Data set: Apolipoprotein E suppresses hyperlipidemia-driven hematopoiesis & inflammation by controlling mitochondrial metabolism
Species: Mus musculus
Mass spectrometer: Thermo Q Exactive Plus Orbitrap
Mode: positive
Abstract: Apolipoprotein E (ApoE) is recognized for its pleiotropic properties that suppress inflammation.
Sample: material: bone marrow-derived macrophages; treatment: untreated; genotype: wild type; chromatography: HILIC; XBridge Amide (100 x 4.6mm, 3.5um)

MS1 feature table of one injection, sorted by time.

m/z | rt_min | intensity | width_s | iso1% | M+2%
306.2421 | 6.50 | 9.3e4 | 12 | - | -
800.0946 | 6.50 | 8.8e4 | 19 | - | -
177.0744 | 6.50 | 8.5e4 | 13 | - | -
223.0581 | 6.50 | 8.3e4 | 92 | - | -
159.0275 | 6.50 | 7.5e4 | 17 | - | -
273.1306 | 6.50 | 6.8e4 | 10 | - | -
136.0479 | 6.53 | 5.9e5 | 19 | - | -
152.0218 | 6.53 | 4.2e5 | 20 | - | -
151.0711 | 6.53 | 3.0e5 | 15 | - | -
199.0387 | 6.53 | 2.0e5 | 42 | - | -
240.0274 | 6.53 | 7.7e4 | 36 | - | -
124.0238 | 6.53 | 6.5e4 | 36 | - | -
258.1698 | 6.53 | 6.2e4 | 15 | - | -
213.1958 | 6.55 | 1.6e5 | 12 | - | -
770.4815 | 6.55 | 1.4e5 | 14 | - | -
774.6420 | 6.55 | 1.3e5 | 10 | - | -
250.1043 | 6.55 | 1.3e5 | 12 | - | -
114.0697 | 6.55 | 9.0e4 | 15 | - | -
192.1591 | 6.55 | 7.4e4 | 12 | - | -
137.0456 | 6.58 | 1.1e6 | 17 | - | -
86.0711 | 6.58 | 1.1e5 | 14 | - | -
393.2853 | 6.58 | 8.5e4 | 30 | - | -
114.0618 | 6.61 | 1.5e5 | 13 | - | -
100.1119 | 6.64 | 1.3e5 | 20 | - | -
166.0543 | 6.64 | 7.1e4 | 34 | - | -
304.2112 | 6.64 | 6.4e4 | 8 | - | -
528.1791 | 6.64 | 6.4e4 | 22 | - | -
203.1832 | 6.64 | 6.2e4 | 58 | - | -
145.0969 | 6.64 | 5.4e4 | 34 | - | -
206.0773 | 6.67 | 5.2e5 | 102 | - | -
115.0630 | 6.67 | 1.9e5 | 17 | - | -
114.0702 | 6.67 | 1.4e5 | 10 | - | -
184.0452 | 6.67 | 1.1e5 | 37 | - | -
200.1027 | 6.67 | 8.7e4 | 15 | - | -
65.0192 | 6.67 | 8.2e4 | 46 | - | -
114.0912 | 6.67 | 6.5e4 | 53 | - | -
241.0492 | 6.69 | 4.7e5 | 44 | - | -
140.0015 | 6.69 | 2.1e5 | 44 | - | -
116.1068 | 6.69 | 1.1e5 | 17 | - | -
208.0747 | 6.69 | 8.0e4 | 60 | - | -
240.0652 | 6.69 | 8.0e4 | 56 | - | -
166.0721 | 6.69 | 7.0e4 | 10 | - | -
238.1646 | 6.69 | 6.4e4 | 63 | - | -
200.0227 | 6.72 | 3.0e5 | 37 | - | -
183.0612 | 6.72 | 2.6e5 | 44 | - | -
225.0717 | 6.72 | 2.4e5 | 41 | - | -
166.0511 | 6.72 | 1.5e5 | 48 | - | -
150.1122 | 6.72 | 1.4e5 | 27 | - | -
272.1853 | 6.72 | 1.0e5 | 20 | - | -
438.2047 | 6.75 | 1.3e5 | 20 | - | -
102.1276 | 6.78 | 6.8e4 | 10 | - | -
257.0988 | 6.78 | 6.1e4 | 8 | - | -
96.9216 | 6.81 | 3.6e5 | 14 | - | -
292.2266 | 6.81 | 2.8e5 | 10 | - | -
80.9478 | 6.81 | 1.7e5 | 28 | - | -
100.0755 | 6.81 | 1.1e5 | 19 | - | -
126.0661 | 6.81 | 6.5e4 | 15 | - | -
127.0725 | 6.83 | 1.5e6 | 10 | - | -
101.0708 | 6.83 | 4.7e5 | 44 | - | -
139.0500 | 6.83 | 2.9e5 | 20 | - | -
214.0878 | 6.83 | 2.8e5 | 12 | - | -
113.1072 | 6.83 | 1.7e5 | 9 | - | -
243.1336 | 6.83 | 1.1e5 | 29 | - | -
98.9186 | 6.83 | 9.5e4 | 19 | - | -
213.0915 | 6.83 | 6.8e4 | 10 | - | -
180.1016 | 6.83 | 6.8e4 | 24 | - | -
334.2218 | 6.83 | 6.1e4 | 12 | - | -
162.1123 | 6.83 | 6.1e4 | 14 | - | -
846.6200 | 6.83 | 5.9e4 | 14 | - | -
312.1547 | 6.83 | 5.9e4 | 12 | - | -
170.0875 | 6.83 | 5.5e4 | 7 | - | -
228.1954 | 6.83 | 4.9e4 | 9 | - | -
370.2427 | 6.83 | 4.9e4 | 28 | - | -
196.0773 | 6.86 | 9.7e5 | 14 | 9 | -
425.1369 | 6.86 | 3.7e5 | 17 | 20 | -
198.0103 | 6.86 | 2.8e5 | 31 | - | -
160.0754 | 6.86 | 2.4e5 | 7 | - | -
195.0809 | 6.86 | 2.4e5 | 17 | - | -
202.1605 | 6.86 | 2.3e5 | 7 | - | -
177.1019 | 6.86 | 2.1e5 | 7 | - | -
224.1489 | 6.86 | 1.3e5 | 24 | - | -
172.1693 | 6.86 | 1.3e5 | 7 | - | -
252.1438 | 6.86 | 1.1e5 | 19 | - | -
303.1991 | 6.86 | 1.1e5 | 12 | - | -
121.0395 | 6.86 | 8.4e4 | 19 | - | -
207.1225 | 6.86 | 7.4e4 | 24 | - | -
235.1172 | 6.86 | 6.8e4 | 12 | - | -
765.0929 | 6.86 | 6.3e4 | 15 | - | -
190.1434 | 6.86 | 5.9e4 | 26 | - | -
310.1310 | 6.86 | 5.7e4 | 24 | - | -
266.1383 | 6.86 | 5.7e4 | 10 | - | -
152.0704 | 6.89 | 6.0e5 | 19 | - | -
247.1663 | 6.89 | 5.8e5 | 31 | - | -
397.1260 | 6.89 | 1.8e5 | 34 | - | -
194.0094 | 6.89 | 1.6e5 | 41 | - | -
134.0598 | 6.89 | 1.4e5 | 17 | - | -
211.9840 | 6.89 | 1.2e5 | 19 | - | -
188.1278 | 6.89 | 1.2e5 | 24 | - | -
200.0074 | 6.89 | 9.7e4 | 24 | - | -
722.0147 | 6.89 | 6.9e4 | 62 | - | -
399.1210 | 6.89 | 6.9e4 | 29 | - | -
119.0895 | 6.89 | 6.0e4 | 46 | - | -
156.9837 | 6.92 | 1.1e5 | 24 | - | -
170.1171 | 6.92 | 6.9e4 | 21 | - | -
212.1489 | 6.92 | 5.1e4 | 41 | - | -
228.0975 | 6.95 | 4.0e5 | 17 | - | -
209.9869 | 6.95 | 1.5e5 | 29 | - | -
199.1802 | 6.98 | 9.5e5 | 9 | 12 | -
112.0504 | 6.98 | 4.3e5 | 19 | - | -
185.1646 | 7.01 | 1.5e6 | 9 | 9 | -
282.1907 | 7.01 | 8.2e4 | 50 | - | -
111.0915 | 7.01 | 6.4e4 | 45 | - | -
344.2273 | 7.01 | 5.8e4 | 28 | - | -
248.1695 | 7.01 | 5.8e4 | 31 | - | -
88.1120 | 7.01 | 5.0e4 | 29 | - | -
124.0868 | 7.04 | 2.3e5 | 57 | - | -
146.1173 | 7.04 | 9.5e4 | 19 | - | -
256.1751 | 7.04 | 7.1e4 | 31 | - | -
239.1487 | 7.04 | 5.6e4 | 26 | - | -
82.9448 | 7.04 | 5.3e4 | 38 | - | -
240.1438 | 7.07 | 3.2e5 | 28 | - | -
244.1540 | 7.07 | 1.7e5 | 19 | - | -
528.1793 | 7.07 | 9.8e4 | 10 | - | -
545.2060 | 7.07 | 8.2e4 | 10 | - | -
108.0573 | 7.07 | 7.0e4 | 7 | - | -
300.2012 | 7.07 | 6.1e4 | 46 | - | -
739.9856 | 7.07 | 4.8e4 | 28 | - | -
250.1798 | 7.09 | 1.9e5 | 17 | - | -
290.2322 | 7.09 | 1.7e5 | 14 | - | -
170.1285 | 7.09 | 1.6e5 | 12 | - | -
264.1955 | 7.09 | 1.3e5 | 12 | - | -
88.0868 | 7.09 | 6.0e4 | 7 | - | -
118.1225 | 7.15 | 5.0e5 | 10 | - | -
278.2111 | 7.15 | 3.2e5 | 12 | 16 | -
138.0912 | 7.15 | 1.5e5 | 9 | - | -
198.1598 | 7.15 | 8.2e4 | 9 | - | -
223.1174 | 7.15 | 6.4e4 | 17 | - | -
99.0915 | 7.21 | 9.8e4 | 12 | - | -
134.1174 | 7.24 | 7.3e5 | 9 | - | -
83.0623 | 7.24 | 1.4e5 | 19 | - | -
870.0756 | 7.24 | 7.1e4 | 9 | - | -
490.2853 | 7.27 | 1.2e5 | 10 | - | -
720.0171 | 7.27 | 1.1e5 | 41 | - | -
715.0867 | 7.27 | 7.9e4 | 16 | - | -
715.1267 | 7.27 | 6.1e4 | 16 | - | -
152.1068 | 7.27 | 5.3e4 | 9 | - | -
130.0974 | 7.30 | 4.7e5 | 9 | - | -
130.1086 | 7.30 | 1.6e5 | 7 | - | -
713.0909 | 7.30 | 8.4e4 | 21 | - | -
454.1093 | 7.30 | 6.8e4 | 7 | - | -
505.0471 | 7.30 | 5.7e4 | 19 | - | -
74.0712 | 7.33 | 7.8e5 | 7 | - | -
116.1069 | 7.33 | 2.2e5 | 9 | - | -
152.0564 | 7.33 | 1.1e5 | 15 | - | -
276.1802 | 7.33 | 1.1e5 | 15 | - | -
417.5542 | 7.33 | 7.8e4 | 24 | - | -
472.5547 | 7.33 | 6.7e4 | 16 | - | -
130.1589 | 7.33 | 6.6e4 | 62 | - | -
337.0509 | 7.33 | 5.7e4 | 19 | - | -
715.1119 | 7.33 | 5.0e4 | 17 | - | -
146.0598 | 7.35 | 1.2e5 | 15 | - | -
103.0541 | 7.35 | 1.0e5 | 17 | - | -
471.5560 | 7.35 | 8.3e4 | 16 | - | -
83.0628 | 7.35 | 7.1e4 | 12 | - | -
207.1125 | 7.38 | 7.9e5 | 10 | 14 | -
166.0802 | 7.38 | 4.0e5 | 12 | - | -
148.1329 | 7.38 | 1.3e5 | 7 | - | -
149.0596 | 7.38 | 1.2e5 | 19 | - | -
159.0915 | 7.38 | 1.1e5 | 17 | - | -
132.0807 | 7.38 | 6.4e4 | 7 | - | -
118.0649 | 7.41 | 2.5e5 | 14 | - | -
144.0807 | 7.41 | 2.1e5 | 15 | - | -
130.0650 | 7.41 | 2.0e5 | 15 | - | -
446.2588 | 7.41 | 1.7e5 | 14 | - | -
131.0490 | 7.41 | 1.7e5 | 15 | - | -
167.0833 | 7.41 | 1.5e5 | 15 | - | -
94.0651 | 7.41 | 1.3e5 | 7 | - | -
718.0200 | 7.41 | 1.3e5 | 41 | - | -
339.0480 | 7.41 | 1.3e5 | 53 | - | -
145.1333 | 7.41 | 9.8e4 | 7 | - | -
716.0231 | 7.41 | 9.7e4 | 46 | - | -
104.1125 | 7.44 | 7.5e5 | 8 | - | -
104.1002 | 7.44 | 6.6e5 | 7 | - | -
104.1181 | 7.44 | 5.5e5 | 8 | - | -
710.0687 | 7.44 | 4.8e5 | 46 | - | -
104.2179 | 7.44 | 2.6e5 | 7 | - | -
190.0859 | 7.44 | 1.5e5 | 15 | - | -
104.6030 | 7.44 | 1.0e5 | 7 | - | -
103.9968 | 7.44 | 9.9e4 | 7 | - | -
713.5632 | 7.44 | 8.7e4 | 44 | - | -
611.0507 | 7.44 | 6.4e4 | 16 | - | -
61.0398 | 7.44 | 5.0e4 | 31 | - | -
60.0809 | 7.47 | 7.5e5 | 8 | - | -
88.0755 | 7.47 | 7.0e5 | 10 | - | -
225.0944 | 7.47 | 2.7e5 | 10 | - | -
250.1273 | 7.47 | 2.1e5 | 7 | - | -
192.1204 | 7.47 | 1.6e5 | 7 | - | -
268.1380 | 7.47 | 1.2e5 | 8 | - | -
124.0755 | 7.47 | 1.0e5 | 14 | - | -
226.0908 | 7.50 | 8.9e5 | 10 | - | -
